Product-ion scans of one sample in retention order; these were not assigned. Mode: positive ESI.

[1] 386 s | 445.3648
{"peakList": [[445.365, 1000], [403.372, 198], [429.080, 170], [403.352, 165], [139.082, 97], [175.112, 94], [137.060, 77], [165.085, 63], [341.010, 61], [139.096, 58], [95.089, 32]]}

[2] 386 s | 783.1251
{"peakList": [[184.074, 1000], [125.000, 45], [86.097, 24]]}

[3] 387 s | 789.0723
{"peakList": [[184.073, 1000], [789.073, 632], [185.076, 473], [186.077, 352], [729.483, 250], [605.485, 122], [187.082, 103], [86.096, 63], [188.090, 55], [603.534, 46], [125.000, 44]]}

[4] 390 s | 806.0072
{"peakList": [[784.586, 1000], [184.074, 882], [185.072, 224], [184.090, 112]]}

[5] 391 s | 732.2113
{"peakList": [[184.073, 1000], [125.001, 59], [713.598, 53], [729.299, 26], [86.099, 25], [730.312, 23]]}

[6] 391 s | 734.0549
{"peakList": [[184.074, 1000], [185.077, 236], [186.078, 84], [125.001, 56], [715.599, 35], [86.099, 22]]}

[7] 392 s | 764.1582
{"peakList": [[579.528, 1000], [570.506, 975], [705.484, 813], [579.545, 702], [184.076, 395], [694.516, 346], [757.557, 241], [146.985, 106], [86.099, 81]]}

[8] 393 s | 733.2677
{"peakList": [[184.073, 1000], [185.078, 182], [125.001, 35], [186.077, 34], [715.597, 24]]}

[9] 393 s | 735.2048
{"peakList": [[184.074, 1000], [125.000, 54], [732.222, 44], [185.074, 34], [86.099, 23], [496.341, 20]]}

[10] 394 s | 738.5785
{"peakList": [[738.583, 1000], [184.074, 225], [186.079, 120], [185.077, 88], [736.210, 61], [597.526, 39], [187.081, 26], [125.002, 11], [187.090, 9]]}

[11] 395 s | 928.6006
{"peakList": [[184.074, 1000], [734.572, 856], [928.614, 186], [810.589, 142], [810.615, 141], [125.001, 87]]}

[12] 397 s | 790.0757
{"peakList": [[184.074, 1000], [760.587, 661], [125.001, 176], [496.338, 74], [504.345, 54], [577.514, 36], [166.068, 31], [166.061, 27], [419.251, 27], [183.972, 25], [184.855, 22], [478.318, 20]]}

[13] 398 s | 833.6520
{"peakList": [[833.649, 1000], [184.074, 436], [650.518, 241], [774.517, 186], [760.600, 111], [649.515, 52], [628.518, 37], [774.544, 37], [831.042, 34], [815.656, 34], [146.980, 22], [773.500, 16], [628.564, 15]]}

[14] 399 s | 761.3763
{"peakList": [[184.074, 1000], [185.077, 72], [125.001, 50], [759.173, 25], [86.099, 23]]}

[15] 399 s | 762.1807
{"peakList": [[184.074, 1000], [185.077, 156], [125.000, 57], [759.176, 28], [86.099, 26]]}

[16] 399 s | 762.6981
{"peakList": [[184.074, 1000], [185.076, 500], [186.078, 244], [760.174, 111], [125.000, 62], [86.098, 27]]}

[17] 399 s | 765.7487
{"peakList": [[580.540, 1000], [184.073, 496], [185.076, 273], [186.079, 252], [762.594, 138], [579.534, 87], [187.082, 51], [125.000, 26], [578.695, 24]]}

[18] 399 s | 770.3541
{"peakList": [[761.590, 1000], [184.073, 950], [760.590, 562], [762.595, 520], [185.077, 93], [759.223, 30], [125.000, 26], [186.078, 20]]}

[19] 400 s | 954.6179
{"peakList": [[760.586, 1000], [954.614, 162], [184.074, 136]]}

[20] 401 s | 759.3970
{"peakList": [[184.074, 1000], [185.079, 151], [124.998, 54], [186.076, 25]]}

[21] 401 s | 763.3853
{"peakList": [[184.073, 1000], [185.076, 353], [186.077, 192], [125.001, 57], [579.522, 36], [760.149, 26]]}

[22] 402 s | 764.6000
{"peakList": [[764.597, 1000], [579.534, 525], [184.073, 118], [186.078, 59], [185.077, 58], [187.081, 17], [623.500, 12], [340.285, 12]]}

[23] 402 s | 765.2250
{"peakList": [[579.537, 1000], [184.075, 531], [580.539, 496], [185.078, 287], [579.564, 116], [763.587, 114], [578.990, 99], [187.086, 99], [186.078, 94], [186.086, 56]]}

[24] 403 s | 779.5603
{"peakList": [[779.563, 1000], [596.538, 110], [720.550, 99], [638.570, 88], [720.537, 78], [720.513, 68], [720.525, 65], [638.533, 60], [577.525, 51], [596.557, 41], [504.335, 40], [478.333, 39], [651.426, 34], [637.553, 34], [385.275, 26], [478.322, 22], [744.613, 18], [636.556, 17], [131.088, 15], [504.351, 15], [504.371, 15], [184.068, 14]]}

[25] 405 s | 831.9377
{"peakList": [[184.074, 1000], [810.609, 281], [772.562, 145], [648.567, 133], [811.591, 130], [185.077, 129], [648.514, 66], [811.647, 56], [773.607, 54], [811.612, 50]]}

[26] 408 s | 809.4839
{"peakList": [[184.073, 1000], [626.516, 90], [625.516, 59], [750.520, 57], [750.502, 29], [604.530, 27], [791.660, 26], [125.001, 26]]}

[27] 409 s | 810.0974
{"peakList": [[184.074, 1000], [125.000, 37], [791.645, 31]]}

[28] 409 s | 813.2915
{"peakList": [[184.073, 1000], [185.076, 264], [811.609, 133], [186.078, 96], [125.000, 61], [502.329, 42], [86.098, 24]]}

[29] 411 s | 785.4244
{"peakList": [[184.074, 1000], [185.077, 43], [185.820, 24]]}

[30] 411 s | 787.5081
{"peakList": [[184.074, 1000], [185.077, 219], [785.107, 82], [125.001, 56], [86.099, 23]]}

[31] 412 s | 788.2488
{"peakList": [[184.074, 1000], [185.077, 169], [125.000, 60], [785.112, 33], [86.098, 25]]}

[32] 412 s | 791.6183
{"peakList": [[791.617, 1000], [184.073, 106], [186.077, 81], [606.553, 54], [185.077, 52], [187.080, 29], [651.554, 13], [608.551, 8], [188.080, 8], [606.592, 6]]}

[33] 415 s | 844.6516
{"peakList": [[786.602, 1000], [184.074, 215]]}

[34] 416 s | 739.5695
{"peakList": [[361.273, 1000], [362.279, 753], [378.278, 633], [379.279, 521], [598.529, 468], [269.234, 109], [378.303, 97], [452.307, 94], [280.312, 93], [270.221, 91], [362.303, 85], [485.277, 73], [204.186, 63], [201.174, 63], [123.115, 49], [485.300, 49], [361.153, 42], [270.235, 37], [199.148, 31], [171.114, 29], [133.102, 26]]}

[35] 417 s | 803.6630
{"peakList": [[803.662, 1000], [184.074, 384], [745.595, 239], [388.302, 19], [785.657, 15], [185.077, 14], [387.299, 13], [465.355, 9], [387.312, 8], [801.122, 8]]}

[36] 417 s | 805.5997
{"peakList": [[184.075, 1000], [747.616, 517], [746.607, 282], [663.448, 266], [502.326, 231], [506.360, 155], [124.998, 154], [746.480, 94], [746.545, 94], [746.591, 94], [622.557, 86], [506.375, 77]]}

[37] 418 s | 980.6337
{"peakList": [[786.601, 1000], [980.636, 214], [184.074, 118]]}

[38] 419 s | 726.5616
{"peakList": [[363.291, 1000], [585.527, 824], [364.265, 585], [337.274, 489], [335.259, 405], [390.279, 209], [392.289, 178], [271.242, 113], [266.279, 67], [708.541, 62], [133.101, 50], [147.121, 45], [81.071, 44], [161.135, 40], [279.266, 33], [339.307, 32], [175.149, 31], [294.319, 30], [159.120, 30], [93.072, 28], [139.120, 28], [123.119, 26]]}

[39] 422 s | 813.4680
{"peakList": [[184.074, 1000], [185.076, 144], [811.043, 58], [125.000, 46]]}

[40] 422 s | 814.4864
{"peakList": [[184.074, 1000], [185.077, 252], [186.078, 80], [812.050, 58], [125.000, 41]]}

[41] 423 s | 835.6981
{"peakList": [[776.530, 1000], [652.537, 749], [184.073, 265], [630.555, 141], [651.536, 96], [146.982, 78], [775.527, 65], [832.946, 42], [629.548, 40]]}

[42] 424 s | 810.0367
{"peakList": [[184.073, 1000], [750.524, 116], [626.520, 71], [784.566, 40]]}

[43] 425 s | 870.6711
{"peakList": [[812.617, 1000], [184.073, 166]]}

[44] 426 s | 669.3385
{"peakList": [[264.268, 1000], [669.336, 641], [252.267, 193], [264.286, 145], [492.367, 113], [282.279, 107], [442.024, 54]]}

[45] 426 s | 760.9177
{"peakList": [[184.073, 1000], [185.076, 218], [742.633, 51], [758.224, 42], [124.999, 41]]}

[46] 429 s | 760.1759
{"peakList": [[184.073, 1000], [124.999, 50], [741.627, 35]]}

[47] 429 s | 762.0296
{"peakList": [[184.074, 1000], [185.076, 258], [186.078, 87], [125.000, 38], [759.230, 29]]}

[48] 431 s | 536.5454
{"peakList": [[265.272, 1000], [264.270, 592], [266.277, 433], [518.520, 153], [283.285, 138], [284.288, 122], [253.267, 88], [282.276, 85], [252.266, 80], [270.270, 47], [506.512, 32], [506.531, 32]]}

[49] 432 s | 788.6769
{"peakList": [[184.074, 1000], [786.119, 171], [125.000, 82], [184.855, 52], [524.372, 45], [86.098, 32], [185.074, 25]]}

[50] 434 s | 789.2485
{"peakList": [[184.074, 1000], [125.000, 58], [185.077, 22], [86.098, 20]]}

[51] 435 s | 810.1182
{"peakList": [[184.074, 1000], [626.575, 248], [750.586, 153], [807.641, 106], [751.535, 102], [125.003, 90], [627.530, 78], [616.172, 69], [749.569, 42]]}

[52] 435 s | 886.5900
{"peakList": [[184.074, 1000], [886.587, 986], [811.669, 375], [124.999, 162], [604.331, 117], [610.592, 88], [504.351, 88], [602.323, 73], [826.574, 68], [793.663, 65], [506.363, 48], [628.569, 27], [262.253, 25], [166.070, 23], [162.945, 23]]}

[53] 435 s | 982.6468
{"peakList": [[788.619, 1000], [982.648, 202], [184.073, 114]]}

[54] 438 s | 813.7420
{"peakList": [[184.074, 1000], [185.076, 302], [186.078, 107], [795.664, 57], [811.094, 48], [125.000, 31]]}

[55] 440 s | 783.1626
{"peakList": [[184.075, 1000], [125.000, 33]]}

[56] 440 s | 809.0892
{"peakList": [[184.074, 1000], [625.577, 325], [749.568, 255], [124.998, 80], [625.510, 72], [749.593, 52], [624.559, 48], [809.088, 41], [86.105, 40], [628.607, 36], [748.563, 26], [628.573, 24]]}

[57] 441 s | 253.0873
{"peakList": [[195.037, 1000], [116.968, 759], [59.064, 341], [253.089, 64], [59.076, 54], [152.992, 50], [134.977, 47], [114.954, 33], [88.940, 29]]}

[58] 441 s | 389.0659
{"peakList": [[195.036, 1000], [116.969, 312], [371.057, 122], [134.977, 78], [152.990, 75], [389.064, 48], [329.007, 35], [88.936, 28]]}

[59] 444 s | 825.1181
{"peakList": [[184.073, 1000], [125.001, 127], [795.617, 99], [86.099, 48], [641.606, 39], [166.062, 35], [670.610, 30]]}

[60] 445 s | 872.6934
{"peakList": [[814.632, 1000], [184.073, 266], [813.560, 21]]}

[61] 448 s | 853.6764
{"peakList": [[853.673, 1000], [794.603, 145], [670.616, 140], [184.072, 51], [793.522, 22], [794.531, 19], [795.651, 15], [736.560, 11], [795.623, 11], [850.988, 10], [612.578, 7], [185.077, 6], [793.613, 6], [850.913, 6], [850.941, 6], [146.981, 6], [795.588, 5]]}

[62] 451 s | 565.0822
{"peakList": [[371.054, 1000], [195.037, 211], [353.040, 134], [329.008, 117], [311.001, 74], [371.255, 36], [116.971, 27], [134.977, 22], [268.947, 20]]}

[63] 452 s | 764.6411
{"peakList": [[764.636, 1000], [579.538, 799], [184.073, 77], [262.254, 76], [584.581, 55], [253.255, 37], [586.590, 30], [185.077, 29]]}

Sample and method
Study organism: Homo sapiens/Rattus norvegicus
Method: QTOF positive mode
Study: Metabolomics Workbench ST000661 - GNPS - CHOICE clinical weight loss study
